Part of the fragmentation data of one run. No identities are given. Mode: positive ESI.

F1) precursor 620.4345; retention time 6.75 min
70.0710:26 89.0615:100 133.0892:54 144.0858:38 155.1006:32 158.9668:44 175.9545:36 177.1149:34 200.9510:29 222.1488:29 244.1703:39 260.1624:45 286.1788:28 288.1882:22 333.1820:36 347.1943:28 352.2628:27 377.2169:26 378.2204:36 403.2296:29 495.2841:39 513.3726:32 565.1907:25 571.5889:22 581.4613:22 587.3789:31 604.9039:28 613.3209:22 617.0108:15 617.2868:19 617.4195:25 618.1929:41 618.4868:15

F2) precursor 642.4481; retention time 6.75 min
73.0690:43 87.0458:51 89.0615:35 144.0782:100 166.0935:55 174.0571:36 175.1015:51 176.0983:43 177.1149:55 187.1013:72 225.1518:32 226.9536:78 260.1661:28 283.2531:42 286.1788:36 289.1915:83 304.1266:32 307.2361:42 314.2142:35 363.7694:39 368.3430:41 370.1927:43 377.2169:57 385.1448:39 396.3849:28 399.2838:35 443.2974:29 473.0948:32 497.2580:35 576.8896:39 611.3175:33 613.3524:30 631.3859:41

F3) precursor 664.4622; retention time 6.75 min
144.0782:16 147.1241:13 178.1088:14 204.0624:9 251.0615:11 276.1529:8 292.2388:11 303.1935:12 327.1703:10 363.1739:10 383.1487:27 384.1541:13 401.2096:7 406.2947:8 413.2759:10 439.2089:23 440.2173:41 455.5135:8 463.2604:25 472.0970:10 473.2889:9 495.2682:100 495.6672:9 496.2738:48 497.2899:11 526.5331:8 531.5330:8 551.3303:94 552.3373:21 595.3624:9 607.3910:39 608.4073:10 609.3867:8 662.4797:6

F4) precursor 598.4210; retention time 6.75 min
71.0830:23 89.0615:22 144.0782:24 146.1053:26 155.1085:24 172.0780:17 177.1149:23 199.1027:21 205.0836:27 239.1265:15 240.1330:26 260.1780:16 286.2220:20 288.2206:16 300.2260:17 309.2059:18 315.2206:23 334.2067:20 342.2490:15 345.1208:20 350.1841:29 354.0958:22 377.2194:15 383.2455:14 439.2436:17 441.2462:16 442.3315:17 443.3108:20 457.2158:21 457.3385:20 474.3157:21 519.3029:17 531.4007:15 552.3225:15 582.2219:17 596.2950:100

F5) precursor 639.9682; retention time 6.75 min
85.1061:36 89.0615:100 123.1179:46 133.0868:29 144.0824:62 166.0965:50 173.1332:31 177.1064:50 188.1141:60 201.1227:29 221.1428:39 251.8904:28 310.2604:54 333.1929:61 334.1873:33 349.1947:57 375.2138:35 377.2084:62 383.1457:47 419.2195:44 461.3004:39 479.2571:29 481.2408:28 485.3188:49 487.3009:36 501.3604:26 529.3600:26 567.3144:36 570.3094:35 598.9140:35 616.5140:38 619.4139:29 627.5316:35

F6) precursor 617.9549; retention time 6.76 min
112.0544:36 144.0757:66 146.0976:61 167.1056:33 177.1204:47 182.8962:36 221.1628:56 256.1270:36 263.1216:39 283.1720:44 286.1896:47 375.2138:36 391.2236:44 417.1989:38 421.2486:30 485.3435:100 488.3569:31 495.2699:58 507.2870:39 577.3412:34 601.4752:41 613.3417:39

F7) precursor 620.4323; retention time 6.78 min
89.0676:29 133.0869:100 144.0781:43 167.0975:37 186.9358:32 188.1055:30 210.1077:49 220.1015:41 242.9568:47 243.1258:44 269.1849:31 286.1791:26 287.1829:51 288.1993:37 317.3296:37 333.1940:39 336.2613:25 347.1729:30 377.2086:54 378.2208:56 403.7550:29 421.2689:33 427.3048:34 459.3041:28 469.3728:31 482.2627:29 483.3647:39 489.7248:29 499.4073:28 537.4136:31 543.4599:31 546.9280:29 567.3390:37 569.3176:43 613.7952:29 616.2772:28

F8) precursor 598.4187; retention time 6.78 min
89.0615:7 117.0896:8 133.0869:7 136.1265:9 161.0877:9 166.0888:12 177.1150:6 179.1911:7 185.0840:6 193.1486:6 213.1587:5 236.8158:5 288.2101:6 289.2066:7 296.2083:8 298.2194:6 302.1760:20 309.1277:7 313.0968:8 333.1940:9 340.3533:8 344.1862:5 377.2083:9 441.2333:6 442.2113:5 476.2062:11 486.4153:7 487.1888:11 489.8236:6 500.3622:6 501.9034:8 566.6319:5 582.3691:6 584.7869:7 596.0720:5 596.2940:100

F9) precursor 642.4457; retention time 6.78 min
87.0577:49 147.1165:54 158.9669:76 247.0377:56 261.1506:59 283.2534:83 286.1950:51 301.2102:66 311.3059:51 314.2484:93 341.0004:54 393.2693:51 397.1598:51 455.3371:49 542.9250:85 557.3080:63 559.1606:61 569.3361:61 572.3670:51 576.3850:83 576.8902:59 577.4415:66 586.5455:100 599.4111:68 639.4854:51

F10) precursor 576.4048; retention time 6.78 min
89.0615:51 102.0650:100 116.0367:51 133.1057:100 144.0754:60 177.1150:62 215.0803:53 235.0435:64 257.1996:53 283.1783:44 286.2115:47 288.2101:47 289.1741:58 291.1830:58 333.9624:60 347.1729:98 366.2787:44 368.1599:49 403.2620:36 419.2437:49 422.2404:49 453.2719:82 459.2905:49 487.2170:49 494.3487:96 537.3563:56 538.3135:49 543.2739:78 545.2595:44 568.4087:49 569.2905:73 572.8608:78 573.1390:33 573.4240:67 574.4309:53

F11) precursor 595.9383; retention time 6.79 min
98.1050:36 159.0714:33 166.0937:52 177.1130:100 188.1055:65 199.1042:42 221.1336:54 255.9334:54 260.1626:33 261.2639:38 289.1741:39 290.1505:28 309.1165:33 314.2145:30 383.2085:43 418.9850:35 421.2585:39 443.2978:29 465.2800:43 487.3155:29 497.2804:62 515.3741:51 552.4429:35

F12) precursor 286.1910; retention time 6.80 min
142.0654:22 146.0746:14 147.0684:30 148.0846:22 169.9774:12 173.0747:17 174.0663:15 175.0647:100 176.0731:34 184.0923:17 186.0573:67 187.0927:14 188.0731:71 202.0887:20 218.1199:15 284.1983:19 284.3058:16

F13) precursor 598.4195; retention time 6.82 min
89.0617:7 133.0871:10 144.0785:22 158.0923:8 167.0977:9 213.1311:5 235.0536:4 261.1819:4 328.2212:6 333.1958:5 400.2789:6 408.4186:5 420.7359:6 441.2338:6 444.2921:7 469.3536:5 479.2582:5 485.3199:4 497.3043:5 517.3159:5 525.2479:5 533.6232:4 535.8933:8 537.0893:4 554.8735:5 595.5193:8 596.2983:100 596.7099:5

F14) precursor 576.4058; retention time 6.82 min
80.0558:93 89.0556:93 116.0231:64 133.0871:53 144.0821:69 165.0849:100 236.0613:67 240.1632:73 240.9542:49 243.1261:87 319.2976:64 331.1728:80 333.2060:67 347.1775:96 368.1481:60 369.2130:58 375.2024:60 393.2066:78 409.1485:58 413.2510:51 418.2030:56 421.2460:56 423.2502:76 429.2912:71 444.9239:67 445.1844:60 457.3123:51 487.2111:91 521.7620:58 537.3065:73 543.2782:98 555.1589:87 569.3146:58 573.9470:47

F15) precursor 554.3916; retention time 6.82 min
89.0677:100 97.1038:68 133.0945:46 146.0902:39 163.1495:32 166.0939:80 211.1349:51 363.3326:41 377.2177:54 396.3096:32 399.2593:34 401.9131:59 421.2591:37 422.2671:37 451.2932:46

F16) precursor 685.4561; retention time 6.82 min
286.1903:83 399.1829:100 403.3201:80 527.3245:93 541.2190:63 552.3273:57 561.3794:63 598.9153:83 607.6207:63 665.4494:50

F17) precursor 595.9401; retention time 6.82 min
124.0819:63 133.0871:98 158.0923:63 166.0939:77 177.1119:61 188.1145:60 221.1339:42 243.1261:48 272.1638:58 276.1721:38 287.1509:44 330.1759:65 333.1935:37 345.9510:48 375.2147:50 385.1832:52 441.2292:67 470.3545:50 490.2193:46 497.2835:48 498.3116:48 499.2797:40 513.3796:58 554.3631:100 570.3154:35 593.9025:52

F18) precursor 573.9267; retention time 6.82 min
89.0647:47 116.0162:41 117.0967:39 144.0794:99 155.1089:60 177.1153:65 188.1145:47 224.1490:27 242.9869:41 243.1161:29 284.1879:27 291.1181:40 298.1428:29 303.1276:28 316.1501:31 333.1902:44 347.1668:28 350.1968:31 370.3776:44 389.1372:83 404.2296:28 413.2899:35 419.2205:45 434.9495:45 435.8274:61 440.3505:51 445.2039:100 485.3480:27 487.2317:36 525.2917:28 526.2565:25 543.2669:75 544.2634:39 555.4293:37 557.3991:31 570.3107:29

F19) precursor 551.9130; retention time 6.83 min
89.0617:100 166.0939:97 177.1153:71 220.0640:62 272.2232:68 298.3519:71 333.1884:91 377.2207:47 379.1765:56 421.2591:71 471.3504:74 507.2738:59 511.4028:85 526.3149:59 534.4333:56

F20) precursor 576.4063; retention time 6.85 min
90.0632:26 95.0981:32 100.0276:33 116.0233:29 133.0908:30 140.0821:35 166.0941:100 241.9748:26 259.1669:40 286.1907:32 289.2074:37 291.1185:39 345.3589:24 347.1661:37 377.2059:44 389.1474:37 409.1538:27 418.2427:27 421.2527:33 427.2338:27 462.1514:48 465.2125:28 533.3294:30 537.3262:32 543.2705:34 569.3110:38 573.3901:54 573.9893:26

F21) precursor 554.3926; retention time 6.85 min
117.0968:98 123.1183:57 133.0873:69 144.0787:69 153.0833:96 159.1040:67 177.1155:80 191.0551:57 192.0344:41 199.0907:75 212.1089:78 217.1049:47 221.1152:43 265.1740:59 268.1721:41 272.2062:49 302.1743:39 305.1625:39 307.1479:57 350.1854:45 458.3359:41 477.7668:100 526.4181:61 547.9138:59 551.3763:63 551.6453:71 552.0549:49

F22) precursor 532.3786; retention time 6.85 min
102.0717:100 177.1155:51 179.1148:85 188.1148:97 221.1531:64 229.1590:64 235.0637:49 273.1957:97 302.2851:51 315.1086:59 376.2161:56 377.2059:72 413.4460:62 419.2211:82 442.3734:62 447.3077:49 457.3129:67 499.3516:67 529.3913:87

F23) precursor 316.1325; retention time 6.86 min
91.0519:10 107.0512:17 109.0855:10 120.0929:10 123.0829:24 126.0165:12 135.0832:28 141.0722:11 145.1059:11 154.0195:22 156.0189:12 163.1172:16 164.1120:13 168.0882:13 169.0897:9 173.0919:12 188.0869:9 196.1016:11 197.0913:31 198.0794:10 217.0298:10 218.0358:9 224.0826:9 225.0952:10 230.0476:12 232.0631:21 260.0630:100 260.1420:10 261.0621:20 262.0572:51 289.1121:10 294.0735:11 300.0946:15 301.2442:10 302.2629:10 314.2143:15

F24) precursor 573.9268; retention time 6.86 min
85.1123:46 89.0618:60 133.0873:90 144.0787:100 177.1155:56 285.2855:50 286.2374:50 303.2856:92 307.1926:54 331.1848:56 333.1986:56 347.1857:58 371.2251:40 372.2329:44 383.3218:40 390.1288:52 471.3372:69 481.2426:65 505.4671:48 509.3441:60 539.4416:42 571.4409:29

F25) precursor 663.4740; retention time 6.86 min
89.0137:3 147.1247:3 166.0859:3 251.0542:3 307.1288:5 327.0875:6 328.0815:5 332.9854:4 333.9968:4 335.9934:3 354.2891:4 363.1838:8 379.1770:5 383.1422:35 384.1482:12 385.1337:5 404.3327:4 417.3307:4 439.2085:79 440.2115:12 441.1924:3 495.2700:100 496.0326:3 496.2739:35 551.3328:91 552.3307:25 553.3268:6 553.5387:3 565.8901:4 588.7260:5 607.4061:21 608.3954:16 609.4142:4 611.0046:5 647.1185:6 661.4055:3

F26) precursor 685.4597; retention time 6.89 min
195.1024:29 304.2490:31 325.0868:40 329.2549:29 383.1458:29 496.2807:100 504.4340:40 510.3356:26 532.3632:58 532.9086:33 547.4794:31 553.3419:33 579.8179:23 609.3759:29 610.4518:27 637.2623:34 665.4780:27 676.0209:38 681.6549:27 683.4230:24

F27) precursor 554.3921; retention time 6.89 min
131.0722:64 177.1149:72 230.1726:40 272.2053:70 276.1636:43 286.2022:68 287.1935:57 300.1488:49 363.2590:53 479.2293:49 489.7386:83 509.3999:57 525.3053:40 539.3585:53 550.9153:53 551.3540:51 551.6337:100 552.3728:32 552.5324:51

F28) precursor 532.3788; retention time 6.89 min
143.0151:85 144.0811:100 156.0786:59 177.1149:49 201.0956:51 283.1674:46 329.2376:54 382.3477:51 463.2880:54 472.3326:68 481.2501:78 525.2706:68 530.2601:80

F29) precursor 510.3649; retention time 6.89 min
133.0942:74 258.1510:49 288.1558:55 333.1937:85 333.8457:100 397.2612:47 425.4686:49 448.3449:60 479.2572:70 507.3512:47

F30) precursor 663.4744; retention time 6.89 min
148.1233:3 240.9636:4 251.0515:5 284.1552:3 300.0163:3 307.1084:6 309.1219:3 312.2061:3 327.0768:17 328.0820:3 331.9963:7 363.1737:3 383.1423:53 384.1524:18 428.4191:3 439.2072:54 440.2164:7 494.7386:2 495.2720:100 496.2686:34 497.2730:6 497.5851:3 498.3960:4 551.3282:69 552.3357:34 552.6223:3 553.3438:12 554.3470:3 560.2612:3 607.3939:45 608.3950:13 609.3923:3 661.4151:3 663.4651:9

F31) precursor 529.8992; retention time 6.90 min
84.0860:51 89.0675:60 166.0936:91 221.1618:58 243.0560:56 250.0525:60 288.1991:60 305.1503:44 375.2016:44 437.2250:76 443.2975:69 477.1105:96 492.2953:42 524.9985:100 525.2862:64 527.3461:29

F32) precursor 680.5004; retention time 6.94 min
147.1239:8 171.1007:6 242.1024:6 251.0308:8 270.1787:5 286.1784:7 321.1900:7 333.0418:6 383.1420:26 405.2026:6 439.2024:53 440.2141:16 455.4856:5 489.3427:6 495.2679:100 495.8225:5 496.2734:13 551.3228:37 552.3273:3 571.1309:6 604.2603:7 607.3929:75 608.3916:29 643.3008:29 661.3490:5 663.4758:11 664.4674:6 665.4702:7 667.1979:5 680.5021:6

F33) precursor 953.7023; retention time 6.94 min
286.1822:27 287.1868:14 288.1973:100 289.2003:22 291.1931:2 458.4972:3 478.8238:2 488.3175:2

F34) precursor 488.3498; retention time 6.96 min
85.1004:66 172.0785:61 245.1382:66 260.1631:100 286.0396:59 305.1400:76 332.1715:59 333.1947:56 447.2670:46 481.2703:59 485.3597:51

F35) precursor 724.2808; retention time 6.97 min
415.1128:2 551.3344:2 607.3933:3 667.2108:3 683.2380:22 684.2391:7 685.2283:9 685.4426:100 686.2392:3 686.4455:27 687.4383:2

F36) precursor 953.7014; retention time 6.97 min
226.9543:3 286.1839:29 287.1863:6 288.1996:100 289.1992:17 290.2088:2 290.3005:3 537.3557:3 625.4752:2 685.4335:2

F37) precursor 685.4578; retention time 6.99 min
241.1816:6 355.0806:5 359.0436:4 375.1526:6 405.1012:4 441.2736:5 493.1448:5 497.2990:9 498.2258:5 528.7303:5 537.3991:5 553.3425:7 575.5438:4 608.4020:7 609.4128:5 627.1691:5 643.2934:100 643.4896:4 644.3043:58 645.2881:10 662.3022:4 683.2429:7

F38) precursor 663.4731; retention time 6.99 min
251.0412:6 260.1956:2 266.0669:3 272.2056:2 286.1900:3 307.1360:6 327.0789:5 364.1712:3 383.0464:2 383.1427:24 384.1500:10 385.1432:2 439.2067:43 440.2098:15 441.2416:2 456.6714:3 490.1201:4 495.2668:100 495.5969:2 495.7104:2 496.2705:25 497.2610:3 527.8365:2 536.9854:3 551.3307:86 551.4996:2 552.3380:26 560.2919:2 605.1713:4 607.3960:21 608.3906:13 636.8929:3 661.4658:2

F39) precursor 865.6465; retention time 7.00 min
177.1066:56 178.1176:81 198.0789:61 199.1300:75 201.0741:61 202.0824:81 202.1786:72 203.1531:72 204.0991:94 330.2103:67 471.1148:69 538.4044:67 541.4113:89 600.6633:100 608.4060:89 683.2340:53 775.0372:100 845.6454:75 860.7700:39 862.6358:56

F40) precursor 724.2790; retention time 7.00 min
667.2069:4 683.2358:16 684.2418:4 685.2365:5 685.4399:100 686.4417:31 687.4372:3

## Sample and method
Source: Pseudomonas aeruginosa
Acquired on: microTOF LC
Study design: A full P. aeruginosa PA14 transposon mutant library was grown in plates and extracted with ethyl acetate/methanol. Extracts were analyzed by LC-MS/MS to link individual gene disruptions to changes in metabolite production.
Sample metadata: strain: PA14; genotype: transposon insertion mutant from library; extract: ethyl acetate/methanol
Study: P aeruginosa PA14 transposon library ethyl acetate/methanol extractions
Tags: proteomics
Accession: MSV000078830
